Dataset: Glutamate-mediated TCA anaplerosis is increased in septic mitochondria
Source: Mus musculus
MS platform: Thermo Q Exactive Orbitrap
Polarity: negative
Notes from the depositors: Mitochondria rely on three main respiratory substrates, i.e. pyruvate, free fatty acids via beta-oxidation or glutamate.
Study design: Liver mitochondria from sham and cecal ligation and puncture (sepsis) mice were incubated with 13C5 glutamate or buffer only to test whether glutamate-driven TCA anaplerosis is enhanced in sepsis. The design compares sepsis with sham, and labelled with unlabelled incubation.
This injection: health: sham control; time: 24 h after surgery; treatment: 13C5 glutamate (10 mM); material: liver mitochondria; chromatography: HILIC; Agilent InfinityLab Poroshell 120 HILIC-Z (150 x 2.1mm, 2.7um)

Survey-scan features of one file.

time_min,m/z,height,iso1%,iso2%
26.62,342.266,8.4e5,21,-
26.62,229.145,2.6e5,-,-
26.63,145.087,4.7e6,-,-
26.63,265.143,4.9e5,16,-
26.64,243.161,2.1e6,16,-
26.64,383.293,2.5e5,-,-
26.65,225.150,2.0e5,-,-
26.66,462.210,6.2e5,28,-
26.67,380.206,2.4e6,19,-
26.67,187.134,1.2e6,12,-
26.68,295.203,5.5e5,17,-
26.68,314.198,5.3e5,17,-
26.68,270.245,3.7e5,-,-
26.68,411.288,2.0e5,29,-
26.69,467.275,4.0e5,27,-
26.73,155.108,2.3e5,-,-
26.76,207.140,5.9e5,16,-
26.77,246.982,2.7e5,-,-
26.77,253.193,2.2e5,-,-
26.78,227.166,2.8e5,-,-
26.78,294.172,2.0e5,-,-
26.79,309.219,6.5e5,18,-
26.80,87.045,4.8e6,-,-
26.80,140.108,4.1e6,9,-
26.80,299.235,3.9e6,16,-
26.80,211.135,3.6e6,12,-
26.80,266.213,3.5e6,15,-
26.80,326.234,3.2e6,19,-
26.80,280.193,1.1e6,17,-
26.80,167.144,6.9e5,11,-
26.80,302.190,3.7e5,22,-
26.80,154.064,2.3e5,-,-
26.80,297.048,2.1e5,-,-
26.81,383.256,1.2e6,23,-
26.82,401.340,1.1e6,25,-
26.82,547.329,8.1e5,36,-
26.82,381.238,4.6e5,-,-
26.82,272.188,4.3e5,17,-
26.82,343.233,2.8e5,-,-
26.83,194.155,2.8e6,-,-
26.83,225.161,7.0e5,12,-
26.83,318.185,4.3e5,-,-
26.83,223.135,2.3e5,-,-
26.84,239.068,9.7e5,13,-
26.84,181.010,3.8e5,-,-
26.84,283.105,2.3e5,-,-
26.85,367.261,3.9e5,23,-
26.85,195.159,3.5e5,-,-
26.85,214.145,2.1e5,-,-
26.86,142.124,1.5e6,-,-
26.86,318.981,5.0e5,-,-
26.86,242.177,4.8e5,14,-
26.86,375.279,3.2e5,23,27
26.86,223.083,2.5e5,-,-
26.86,362.970,2.0e5,-,-
26.87,198.187,3.8e6,13,-
26.87,406.184,2.9e5,17,-
26.87,99.007,2.7e5,-,-
26.87,324.180,2.6e5,24,-
26.87,196.098,2.0e5,-,-
26.88,339.302,2.0e6,22,-
26.88,400.327,3.4e5,-,-
26.90,256.193,1.1e6,14,-
26.90,353.245,8.6e5,23,-
26.90,296.188,5.5e5,21,-
26.90,251.166,3.7e5,17,-
26.90,312.183,3.2e5,21,-
26.90,254.177,3.1e5,-,-
26.90,345.277,2.8e5,-,-
26.90,303.006,2.3e5,-,-
26.90,239.166,2.3e5,-,-
26.91,221.155,3.8e6,16,-
26.91,375.180,1.7e6,18,-
26.91,220.147,1.6e6,16,-
26.91,113.022,9.2e5,-,-
26.91,313.295,3.1e5,-,-
26.91,457.183,2.8e5,32,-
26.94,312.292,1.4e6,-,-
26.94,167.108,2.4e5,-,-
26.95,191.108,5.8e5,12,-
26.95,353.282,2.8e5,-,-
26.96,498.291,1.1e6,26,-
26.96,155.108,3.9e5,-,-
26.96,310.203,2.5e5,22,-
26.97,299.187,2.7e5,-,-
26.97,325.250,2.0e5,-,-
26.98,434.267,2.4e5,25,-
26.99,309.172,4.8e5,19,-
26.99,395.329,2.7e5,28,-
27.00,374.246,7.0e5,26,-
27.00,264.198,2.6e5,-,-
27.00,155.072,2.1e5,-,-
27.00,127.077,1.9e5,-,-
27.03,342.229,2.9e6,21,-
27.03,367.298,2.3e5,-,-
27.04,266.177,1.1e6,17,-
27.04,318.185,4.2e5,19,-
27.06,283.240,1.2e6,-,-
27.06,319.217,4.3e5,18,37
27.07,239.130,2.5e6,14,-
27.07,343.261,2.4e6,20,-
27.09,195.140,2.3e6,12,-
27.09,284.243,2.2e5,-,-
27.10,328.214,2.8e5,24,-
27.14,241.145,3.8e5,15,-
27.14,278.177,2.1e5,-,-
27.15,284.224,7.2e5,18,-
27.15,322.198,6.2e5,-,-
27.15,568.496,3.3e5,33,-
27.15,321.204,3.2e5,-,-
27.15,444.334,2.8e5,23,-
27.16,199.146,3.9e6,11,-
27.16,269.188,1.3e6,15,-
27.16,227.177,9.6e5,13,-
27.16,100.077,5.7e5,-,-
27.16,512.408,3.1e5,30,-
27.16,391.184,2.0e5,-,-
27.17,183.187,1.1e6,13,-
27.17,309.180,8.0e5,17,-
27.17,183.139,7.0e5,12,-
27.17,330.229,3.5e5,15,-
27.17,181.171,3.1e5,-,-
27.17,305.164,2.2e5,-,-
27.18,320.201,2.1e6,-,-
27.18,375.279,3.7e5,20,32
27.18,697.538,3.1e5,44,-
27.18,384.244,2.5e5,-,-
27.18,508.377,2.2e5,-,-
27.18,339.302,3.0e6,22,3
27.18,399.324,1.9e6,23,-
27.19,169.049,7.7e5,-,-
27.21,298.164,6.4e5,16,-
27.22,498.291,1.1e6,35,-
27.22,380.168,2.7e5,-,-
27.23,216.161,5.6e5,-,-
27.24,353.245,2.0e6,22,-
27.24,299.235,1.4e6,19,-
27.25,280.193,1.9e6,17,-
27.25,208.135,3.9e5,13,-
27.26,237.150,1.7e6,14,-
27.26,401.340,1.5e6,29,-
27.26,276.161,1.2e6,16,-
27.26,377.295,2.3e5,-,-
27.28,348.219,2.4e5,23,-
27.28,296.185,2.3e5,-,-
27.28,251.052,2.1e5,-,-
27.29,266.213,2.0e6,19,-
27.29,194.155,1.1e6,12,-
27.29,367.261,3.7e5,22,-
27.30,140.108,2.3e6,10,-
27.30,326.234,1.9e6,17,-
27.32,212.166,6.5e5,13,-
27.32,405.266,3.4e5,27,-
27.32,302.190,2.1e5,31,38
27.33,157.124,2.4e6,8,-
27.33,309.172,4.6e5,-,-
27.33,239.127,3.5e5,-,-
27.36,227.166,2.3e6,-,-
27.36,281.224,1.4e6,17,-
27.36,341.245,6.4e5,21,-
27.39,306.208,3.9e5,21,-
27.40,87.045,4.9e6,-,-
27.40,284.268,4.6e6,-,-
27.40,256.193,1.9e6,15,-
27.40,228.169,3.4e5,-,-
27.42,297.219,2.3e5,-,-
27.43,312.292,5.1e5,22,-
27.44,265.229,4.5e6,17,1
27.44,213.150,3.2e5,-,-
27.45,489.285,2.8e5,33,-
27.46,407.281,2.2e6,26,3
27.46,467.303,1.4e6,31,6
27.48,362.246,5.7e5,22,-
27.48,270.208,3.5e5,-,-
27.48,396.277,2.2e5,-,-
27.49,295.240,1.2e6,17,-
27.49,499.308,3.6e5,37,-
27.51,419.293,3.6e5,32,-
27.52,87.045,4.8e6,-,-
27.52,110.976,4.1e6,-,-
27.52,290.198,4.4e5,16,-
27.52,229.182,2.0e5,-,-
27.53,125.097,1.7e6,9,-
27.53,257.177,7.0e5,16,-
27.53,276.191,5.3e5,-,-
27.55,300.219,3.5e5,-,-
27.57,275.187,3.1e6,-,-
27.57,205.124,2.3e5,-,-
27.57,389.292,2.1e5,-,-
27.57,499.438,2.0e5,38,-
27.58,243.161,1.2e6,14,-
27.58,142.124,5.8e5,-,-
27.59,321.256,3.3e5,21,-
27.59,265.182,2.0e5,-,-
27.60,465.287,4.5e5,31,11
27.60,201.150,4.1e5,14,-
27.61,489.285,9.7e5,33,-
27.61,815.565,5.6e5,-,-
27.61,405.266,2.9e5,32,25
27.61,443.258,2.7e5,23,-
27.61,928.623,2.5e5,54,-
27.61,837.547,2.4e5,54,-
27.62,268.193,1.2e6,16,-
27.62,395.329,7.0e5,25,-
27.62,417.335,4.0e5,-,-
27.62,691.552,3.5e5,49,-
27.62,350.196,2.4e5,-,-
27.63,249.150,6.3e5,21,-
27.63,775.546,3.3e5,49,-
27.64,531.268,6.1e5,28,-
27.64,283.257,2.1e5,-,-
27.64,263.214,2.1e5,-,-
27.64,256.229,2.0e5,-,-
27.65,449.265,3.7e6,22,3
27.65,735.527,8.1e5,44,13
27.65,128.108,5.0e5,-,-
27.65,757.508,4.1e5,44,-
27.65,368.259,3.9e5,-,-
27.65,297.219,3.7e5,23,-
27.65,279.209,2.3e5,-,-
27.66,245.188,3.2e5,-,-
27.66,699.535,2.3e5,41,-
27.67,295.203,6.3e5,-,-
27.67,312.219,2.1e5,-,-
27.69,219.124,4.1e5,-,-
27.69,242.140,3.8e5,24,-
27.70,239.127,2.8e6,11,-
27.70,321.130,6.8e5,13,-
27.70,263.166,5.0e5,19,-
27.70,143.072,2.5e5,-,-
27.71,282.208,3.8e6,18,1
27.72,169.087,1.2e6,10,-
27.73,381.193,2.2e6,22,-
27.73,547.329,7.5e5,29,-
27.75,408.311,1.3e6,23,-
27.75,321.171,5.4e5,24,-
27.76,311.170,2.2e5,-,-
27.77,197.098,5.8e5,14,-
27.77,490.314,2.9e5,30,-
27.78,278.177,9.9e5,16,-
27.78,596.289,2.6e5,27,-
27.78,283.257,2.3e5,-,-
27.78,349.250,2.1e5,24,-
27.80,241.182,3.9e5,16,-
27.80,222.151,2.0e5,-,-
27.81,299.235,1.6e6,18,-
27.81,194.083,3.4e5,-,-
27.82,447.136,1.7e6,19,-
27.82,300.219,4.6e5,18,-
27.82,359.235,2.2e5,-,-
27.84,169.124,2.1e5,-,-
27.85,447.272,4.8e5,-,-
27.85,451.308,2.5e5,31,-
27.86,283.257,2.4e5,-,-
27.86,360.240,2.1e5,-,-
27.87,239.060,2.5e5,-,-
27.87,235.135,1.8e6,16,-
27.87,366.272,4.5e5,-,-
27.88,324.292,3.0e5,22,-
27.89,227.214,4.9e5,17,-
27.89,329.245,4.1e5,19,-
27.90,263.166,2.4e5,-,-
27.91,270.208,3.3e5,17,-
27.93,343.213,2.1e5,-,-
27.93,335.271,1.9e5,22,-
27.95,283.258,2.4e5,-,-
27.96,87.045,4.8e6,-,-
27.96,662.366,2.2e5,-,-
27.97,419.293,5.1e5,24,-
27.98,283.257,2.0e5,-,-
27.99,344.245,1.8e6,18,-
27.99,211.135,4.1e5,-,-
27.99,494.398,2.5e5,-,-
28.02,317.245,5.6e5,18,-
28.02,362.282,2.1e5,-,-
28.02,320.200,2.0e5,-,-
28.03,467.351,5.8e5,34,-
28.03,257.224,4.5e5,17,-
28.03,342.229,3.4e5,-,-
28.03,283.111,2.2e5,-,-
28.05,226.182,2.9e5,-,-
28.06,87.045,4.8e6,-,-
28.06,126.129,1.5e6,10,-
28.06,298.203,1.1e6,19,-
28.06,515.408,4.9e5,31,-
28.06,562.452,3.8e5,31,-
28.06,488.408,2.8e5,26,-
28.06,513.392,2.1e5,32,-
28.07,394.183,2.7e6,17,-
28.07,483.343,1.7e6,25,-
28.07,565.346,5.8e5,37,-
28.07,461.361,4.9e5,32,-
28.07,536.431,4.5e5,32,-
28.07,298.164,4.2e5,14,-
28.07,412.269,4.0e5,23,-
28.07,514.449,3.9e5,40,-
28.07,284.185,3.3e5,-,-
28.07,531.403,3.3e5,32,-
28.07,356.206,2.7e5,-,-
28.07,751.523,2.5e5,44,-
28.07,352.172,2.5e5,-,-
28.07,476.187,2.4e5,-,-
28.07,315.154,2.3e5,-,-
28.08,210.150,4.7e6,-,-
28.08,325.149,2.9e5,-,-
28.08,434.176,2.2e5,-,-
28.10,626.428,6.7e5,39,-
28.12,431.222,1.5e6,26,33
28.12,477.248,9.4e5,27,-
28.12,356.245,3.4e5,-,-
28.12,499.293,2.8e5,-,-
28.12,458.241,2.0e5,-,-
28.12,679.516,1.9e5,41,-
28.13,280.193,8.9e5,19,-
28.13,531.334,6.1e5,31,-
28.13,284.224,2.9e5,-,-
28.13,622.397,2.8e5,39,-
28.14,315.266,1.3e6,-,-
28.14,339.302,7.7e5,-,-
28.14,338.290,5.7e5,9,-
28.15,277.145,7.8e5,17,-
28.15,285.117,3.1e5,-,-
28.15,283.257,2.3e5,-,-
28.16,290.177,4.8e5,23,-
28.17,337.287,2.5e6,-,-
28.17,365.268,2.1e6,-,-
28.17,206.156,1.1e6,14,-
28.17,365.246,4.3e5,24,14
28.17,316.269,2.3e5,-,-
28.18,393.229,4.0e6,22,-
28.18,193.124,6.0e5,14,-
28.18,233.155,2.5e5,-,-
28.18,341.318,2.0e5,-,-
28.22,242.140,3.7e5,15,-
28.22,283.257,2.8e5,-,-
28.22,143.072,2.5e5,-,-
28.23,281.224,3.1e5,20,-
28.24,501.324,6.3e5,31,-
28.25,297.219,7.9e5,18,-
28.26,87.045,4.8e6,-,-
28.26,381.277,1.4e6,23,-
28.26,357.313,3.8e5,25,-
28.27,171.139,1.0e6,11,-
28.27,439.308,2.0e5,-,-
28.28,215.166,6.8e5,11,-
28.28,241.182,4.5e5,-,-
28.28,275.166,2.4e5,-,-
28.29,359.185,6.8e5,18,-
28.29,312.266,2.5e5,-,-
28.29,299.164,2.4e5,-,-
28.29,381.167,2.0e5,-,-
28.30,299.027,2.0e5,-,-
28.32,326.307,4.4e6,22,2
28.32,408.311,2.8e5,26,-
28.32,417.266,2.2e5,28,-
28.33,271.192,6.9e5,19,-
28.33,285.272,5.8e5,-,-
28.34,351.266,5.6e5,-,-
28.35,269.132,3.5e5,-,-
28.35,283.273,2.5e5,-,-
28.36,451.308,2.3e5,26,-
28.36,352.250,2.2e5,-,-
28.37,279.245,5.1e5,19,-
28.37,224.166,3.9e5,-,-
28.37,283.257,2.7e5,-,-
28.38,87.045,4.6e6,-,-
28.38,330.253,2.9e5,-,-
28.38,337.250,2.4e5,-,-
28.38,338.234,2.0e5,-,-
28.39,256.229,4.6e6,17,-
28.39,192.140,9.3e5,15,-
28.39,170.119,4.1e5,-,-
28.39,254.213,2.6e5,-,-
28.39,741.617,2.5e5,51,-
28.40,491.348,1.1e6,24,-
28.40,279.208,2.2e5,-,-
28.41,358.261,3.9e5,20,-
28.41,243.197,2.5e5,-,-
28.42,285.127,1.7e6,16,-
28.42,172.135,1.1e6,10,-
28.42,364.211,6.6e5,25,-
28.42,401.340,3.6e5,27,-
28.42,226.182,3.5e5,-,-
28.43,272.224,4.3e6,15,-
28.43,308.200,3.2e5,-,-
28.43,255.225,3.1e5,-,-
28.43,463.319,2.4e5,25,-
28.43,182.155,2.3e5,-,-
28.43,315.137,2.3e5,-,-
28.45,277.145,9.9e5,17,-
28.45,366.196,2.2e5,-,-
28.46,249.154,5.3e5,-,-
28.47,239.166,3.7e5,19,-
28.47,299.235,2.2e5,-,-
28.48,255.226,5.5e5,-,-
28.49,220.084,3.7e5,-,-
28.50,329.249,1.1e6,-,-
28.50,208.098,2.3e5,-,-
28.51,497.169,1.2e6,31,9
28.51,368.264,3.4e5,-,-
